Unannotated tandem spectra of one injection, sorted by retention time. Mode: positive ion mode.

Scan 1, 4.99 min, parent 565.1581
257.070:60 272.093:289 273.098:68 294.073:999 295.079:151 302.100:53 328.050:57 337.109:90 339.113:40 346.060:46 349.041:57 364.069:98 442.203:49 446.855:41

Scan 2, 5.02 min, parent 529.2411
194.092:33 201.068:35 272.040:27 272.096:80 284.167:27 344.127:32 423.179:29 427.175:93 492.217:33 509.096:28 510.238:40 527.108:30 527.223:102 529.241:999

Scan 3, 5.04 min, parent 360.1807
191.026:85 201.041:68 216.062:61 216.104:63 233.045:291 245.082:93 247.059:121 258.115:999 259.113:185 273.126:76 280.153:93 289.106:377 299.131:96 360.182:605

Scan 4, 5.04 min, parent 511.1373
167.070:81 207.058:40 244.042:43 267.092:39 267.148:80 272.058:38 272.086:48 281.080:127 299.085:58 385.828:37 491.115:37 508.223:54 509.155:82 511.135:999

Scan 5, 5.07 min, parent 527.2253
141.061:45 160.089:43 237.887:51 252.135:43 253.048:51 267.066:49 272.095:70 281.079:200 282.084:66 283.152:46 299.093:88 301.086:48 525.145:111 527.222:999

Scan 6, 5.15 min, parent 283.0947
156.085:80 212.954:83 217.106:96 223.038:106 226.921:90 230.930:112 239.077:90 241.083:112 242.912:83 244.039:93 245.064:90 264.246:122 281.076:218 283.098:999

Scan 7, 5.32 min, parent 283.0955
181.089:115 186.055:98 195.107:120 209.061:96 210.078:88 221.062:115 222.094:163 239.057:136 245.048:98 251.939:79 259.083:91 263.051:122 273.079:91 283.095:999

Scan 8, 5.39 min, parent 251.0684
250.998:7 251.069:999 251.150:7

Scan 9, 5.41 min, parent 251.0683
251.068:999

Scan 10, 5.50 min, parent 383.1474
175.039:24 229.088:53 257.069:42 266.071:162 275.075:79 281.078:21 285.044:18 303.055:62 362.102:45 371.106:295 372.112:44 380.112:95 381.113:17 383.147:999

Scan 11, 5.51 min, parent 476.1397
175.040:49 229.087:478 230.091:122 251.069:999 252.072:80 257.066:82 266.071:139 269.079:331 275.076:80 303.054:48 315.234:48 371.104:261 380.109:74 476.141:83

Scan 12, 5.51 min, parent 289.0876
175.040:83 183.082:49 187.037:49 211.073:52 213.055:83 229.085:343 248.058:96 251.070:64 257.068:278 266.072:826 266.299:42 275.077:999 276.076:65 284.086:49

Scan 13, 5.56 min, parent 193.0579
112.124:181 133.040:146 135.042:186 139.057:230 152.029:323 161.038:999 163.037:195 170.042:884 174.955:208 178.020:190 179.049:725 183.079:190 184.051:159 185.067:234

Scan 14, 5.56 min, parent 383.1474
177.057:57 229.087:43 257.070:37 266.073:124 275.078:56 281.077:73 303.056:62 337.145:37 362.100:27 363.108:28 371.106:136 371.808:29 380.104:61 383.148:999

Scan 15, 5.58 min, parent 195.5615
129.068:63 152.033:258 155.088:68 161.037:607 170.042:999 171.043:69 174.974:130 179.047:352 181.088:111 182.053:242 184.052:88 185.059:96 191.056:73 193.058:446

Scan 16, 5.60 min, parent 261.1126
175.041:270 177.057:199 190.058:116 191.037:134 193.045:127 205.052:964 206.057:183 227.063:120 229.051:183 230.050:123 243.104:132 254.963:141 259.096:580 261.109:999

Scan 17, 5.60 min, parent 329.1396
215.035:120 217.015:448 217.056:89 235.024:425 239.069:105 257.081:641 258.079:107 259.095:86 270.099:69 271.092:97 273.075:771 311.125:190 327.159:519 329.141:999

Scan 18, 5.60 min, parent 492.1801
175.039:31 229.086:47 251.069:203 252.074:57 264.100:999 265.102:210 267.102:30 269.081:70 270.096:28 282.110:168 285.110:37 445.231:31 489.227:263 490.228:76

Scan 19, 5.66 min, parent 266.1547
155.078:95 165.068:82 167.083:89 174.106:81 181.092:114 193.090:263 194.093:228 195.104:76 208.112:312 222.127:76 224.108:92 227.070:97 250.125:143 266.157:999

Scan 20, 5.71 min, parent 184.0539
113.967:159 125.988:135 133.042:149 155.088:159 159.973:341 161.038:527 162.036:126 170.041:700 170.214:145 171.049:154 172.065:168 179.046:999 181.017:121 182.051:630

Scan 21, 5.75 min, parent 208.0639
119.043:52 147.024:103 160.030:52 167.035:55 176.043:155 185.049:634 185.108:55 190.049:59 194.053:999 196.763:53 197.057:88 199.044:55 202.069:60 208.063:382

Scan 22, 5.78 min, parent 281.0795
175.038:6 281.080:999

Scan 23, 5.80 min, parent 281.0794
181.091:20 196.110:9 281.079:999

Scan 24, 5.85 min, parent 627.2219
196.113:14 203.070:37 245.080:15 267.064:155 268.065:26 282.078:25 285.074:111 286.081:19 369.132:999 370.136:189 371.136:24 495.674:14

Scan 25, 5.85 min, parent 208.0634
131.974:100 138.015:115 143.998:106 147.045:103 156.023:175 157.065:121 165.114:80 167.041:89 176.044:370 185.047:956 194.054:999 196.045:100 199.056:83 208.062:256

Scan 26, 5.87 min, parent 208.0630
98.968:57 102.974:61 144.002:67 167.038:71 169.036:57 170.024:113 176.044:54 184.976:63 185.047:999 185.216:86 188.092:88 193.984:55 194.053:473 208.065:308

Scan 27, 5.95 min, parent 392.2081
149.028:137 175.038:154 211.116:137 227.071:237 229.088:147 233.110:177 245.084:565 247.087:127 329.114:197 329.141:291 340.098:160 347.151:354 367.093:140 392.204:999

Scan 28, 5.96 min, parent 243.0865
131.049:372 142.076:262 143.051:292 159.041:401 171.043:241 175.035:474 185.049:255 185.102:241 187.040:758 189.050:999 190.059:299 203.067:321 227.071:415 230.061:248

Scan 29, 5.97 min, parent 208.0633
84.958:146 121.024:272 130.018:118 170.021:126 174.982:138 184.971:276 185.049:999 187.043:122 191.038:130 194.055:398 195.060:162 197.058:114 203.066:130 208.061:158

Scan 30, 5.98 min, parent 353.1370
113.061:57 149.191:40 213.130:46 231.061:41 240.038:38 267.108:44 281.075:40 306.078:131 336.125:218 337.126:87 349.056:47 351.126:51 351.153:58 353.136:999

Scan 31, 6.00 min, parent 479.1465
195.054:77 251.068:999 252.071:215 253.075:66 259.108:60 269.083:146 273.191:60 390.083:87 417.125:150 432.196:74 435.139:84 445.675:64 454.175:75 479.144:973

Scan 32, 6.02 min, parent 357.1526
161.130:253 171.116:192 177.035:179 195.056:222 259.098:362 281.055:249 285.064:205 286.076:314 300.090:999 301.093:336 312.113:209 316.119:855 344.089:196 344.135:222

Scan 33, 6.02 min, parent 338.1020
131.089:73 143.080:60 153.020:62 167.078:81 175.050:64 180.082:62 185.094:104 187.040:73 252.105:69 259.103:58 261.099:58 267.072:66 292.104:60 338.103:999

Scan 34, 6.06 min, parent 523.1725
243.100:32 244.062:38 245.108:15 265.084:999 266.087:171 267.091:15 272.058:56 281.079:254 282.082:38 283.092:25 299.090:75 399.131:53 400.135:16 464.130:15

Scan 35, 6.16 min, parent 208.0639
125.989:78 127.041:63 143.996:105 158.028:57 160.988:58 162.043:75 167.037:298 170.017:54 176.042:999 176.204:54 185.049:728 194.050:277 199.062:86 208.063:235

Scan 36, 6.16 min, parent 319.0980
189.054:49 205.048:48 217.052:74 229.050:84 241.085:77 259.097:495 278.071:144 281.079:456 287.077:409 296.030:58 296.081:882 299.090:100 305.087:999 317.125:193

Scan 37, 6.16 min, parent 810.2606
259.095:64 270.077:53 310.108:187 311.113:53 324.120:49 338.103:493 339.105:104 569.679:46 570.178:44 706.213:254 707.213:72 724.222:209 725.228:83 810.260:999

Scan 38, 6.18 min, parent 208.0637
143.994:182 161.023:149 167.035:116 167.203:129 176.043:999 184.976:137 185.045:675 188.059:83 190.904:73 194.053:430 195.055:73 200.058:119 205.050:76 208.065:266

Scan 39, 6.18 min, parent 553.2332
267.060:72 300.092:85 428.143:72 462.159:87 465.146:340 466.150:83 480.173:363 481.168:137 495.193:999 496.196:237 497.204:198 550.216:118 551.224:112 553.233:967

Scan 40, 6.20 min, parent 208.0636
84.961:177 125.986:124 143.999:183 162.006:216 164.017:108 165.044:115 167.040:331 172.055:141 174.979:124 176.042:999 178.027:111 185.046:940 199.058:197 208.063:472

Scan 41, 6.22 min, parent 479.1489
189.055:74 202.082:55 203.066:59 229.091:51 251.071:999 252.066:104 269.082:221 270.085:58 294.038:62 368.156:68 371.103:71 463.058:51 477.220:104 479.152:643

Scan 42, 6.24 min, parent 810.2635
265.085:66 281.081:101 286.111:84 295.091:67 297.109:149 310.107:109 324.127:84 338.104:248 339.100:57 706.213:392 708.213:66 724.225:133 725.224:70 810.265:999

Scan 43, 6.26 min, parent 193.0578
105.068:100 133.023:105 135.045:218 152.028:135 157.065:109 161.035:449 161.064:105 168.060:144 170.044:999 179.042:122 183.993:157 184.039:109 184.057:222 190.070:262

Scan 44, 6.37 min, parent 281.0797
86.096:61 123.105:45 151.089:67 155.062:41 191.074:76 215.088:56 219.106:84 242.031:43 252.134:56 258.087:46 259.103:46 263.052:56 267.088:54 281.081:999

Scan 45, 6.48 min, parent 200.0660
125.006:175 153.039:202 157.064:229 157.966:289 168.051:448 176.025:273 177.047:999 179.042:169 185.044:835 186.055:726 191.067:197 194.049:268 195.053:186 198.058:180

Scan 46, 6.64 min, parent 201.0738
113.018:73 130.033:79 149.041:107 169.053:304 172.038:84 176.975:129 177.053:82 178.058:864 180.778:82 187.064:999 190.064:158 192.058:96 199.075:79 201.076:999

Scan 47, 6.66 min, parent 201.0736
144.043:47 145.176:45 147.140:44 149.043:65 151.042:44 169.059:84 169.206:63 173.094:45 178.060:999 187.062:566 188.064:68 189.782:71 192.070:89 201.075:547

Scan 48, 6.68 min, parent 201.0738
114.975:137 117.953:60 141.019:63 145.099:56 160.048:205 169.053:297 178.060:999 185.095:100 187.063:825 189.230:79 194.767:84 195.078:67 199.046:63 201.076:288

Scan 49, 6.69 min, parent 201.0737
132.961:96 144.030:109 160.038:132 171.104:112 175.070:96 175.142:109 177.046:179 178.057:999 180.788:112 185.033:139 187.064:569 192.070:99 197.025:103 201.073:596

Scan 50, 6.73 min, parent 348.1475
134.996:125 193.103:154 195.056:183 197.092:132 239.075:118 284.029:150 314.080:140 315.104:125 323.104:999 324.096:179 325.098:222 327.047:175 332.117:258 336.147:136

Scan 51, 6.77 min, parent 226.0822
158.073:268 159.046:263 164.028:244 187.028:278 193.047:239 203.066:999 207.060:259 211.074:283 212.074:785 213.057:552 214.063:368 215.077:422 224.077:249 226.079:298

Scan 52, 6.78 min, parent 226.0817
115.052:209 155.087:298 169.064:323 175.034:308 185.058:224 185.095:303 193.049:293 195.060:229 199.017:199 199.035:204 203.064:999 203.771:194 204.200:204 213.057:323

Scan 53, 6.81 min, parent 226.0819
131.050:267 159.046:311 174.983:275 175.036:817 183.082:255 184.970:263 186.030:218 187.077:239 203.066:667 212.072:878 213.053:999 214.058:793 215.077:372 224.082:271

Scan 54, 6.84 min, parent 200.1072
125.004:102 128.070:86 158.005:69 158.973:150 161.017:69 170.062:114 175.977:214 182.098:89 184.076:178 185.049:458 185.083:147 194.992:69 195.056:158 200.108:999

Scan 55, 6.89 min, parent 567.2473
286.071:85 288.090:78 326.102:73 449.152:72 461.151:149 465.183:76 477.182:65 479.159:182 493.176:74 494.186:165 495.189:78 509.209:999 510.210:319 567.251:587

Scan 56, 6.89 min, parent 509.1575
228.099:147 251.066:209 252.071:137 266.157:177 281.079:999 282.082:212 284.164:149 299.087:259 362.069:206 363.070:149 392.120:228 393.115:112 506.180:332 509.163:182

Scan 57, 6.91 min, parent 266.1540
83.054:148 155.073:217 168.083:188 169.085:261 182.104:159 183.087:156 183.110:181 184.114:970 194.097:174 196.116:340 211.138:156 233.119:138 255.089:138 266.156:999

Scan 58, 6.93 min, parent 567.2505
193.087:77 208.115:100 270.079:112 288.086:89 314.104:94 479.164:163 480.166:90 491.203:86 494.184:155 495.189:184 509.208:999 510.213:451 511.220:200 567.251:967

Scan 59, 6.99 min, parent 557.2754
187.112:241 220.109:314 258.078:362 272.057:504 273.059:310 274.072:400 288.089:289 327.162:245 333.149:263 353.177:353 395.184:293 537.201:336 555.219:284 557.280:999

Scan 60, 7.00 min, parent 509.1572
163.155:62 213.056:78 229.086:59 251.069:293 252.073:116 266.133:59 269.076:132 273.062:57 277.149:58 281.079:999 282.083:135 286.069:81 299.086:221 401.113:149

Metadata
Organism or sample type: Citrus sinensis
Acquired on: maXis 4G
Preparation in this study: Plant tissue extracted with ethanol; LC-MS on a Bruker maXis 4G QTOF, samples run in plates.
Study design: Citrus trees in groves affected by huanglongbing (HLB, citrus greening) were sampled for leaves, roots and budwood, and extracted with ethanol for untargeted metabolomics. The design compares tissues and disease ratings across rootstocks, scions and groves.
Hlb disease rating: 4
Health: Sick
Material: Roots
Strain: Parson Brown
Genotype: rootstock: Sour Orange
Data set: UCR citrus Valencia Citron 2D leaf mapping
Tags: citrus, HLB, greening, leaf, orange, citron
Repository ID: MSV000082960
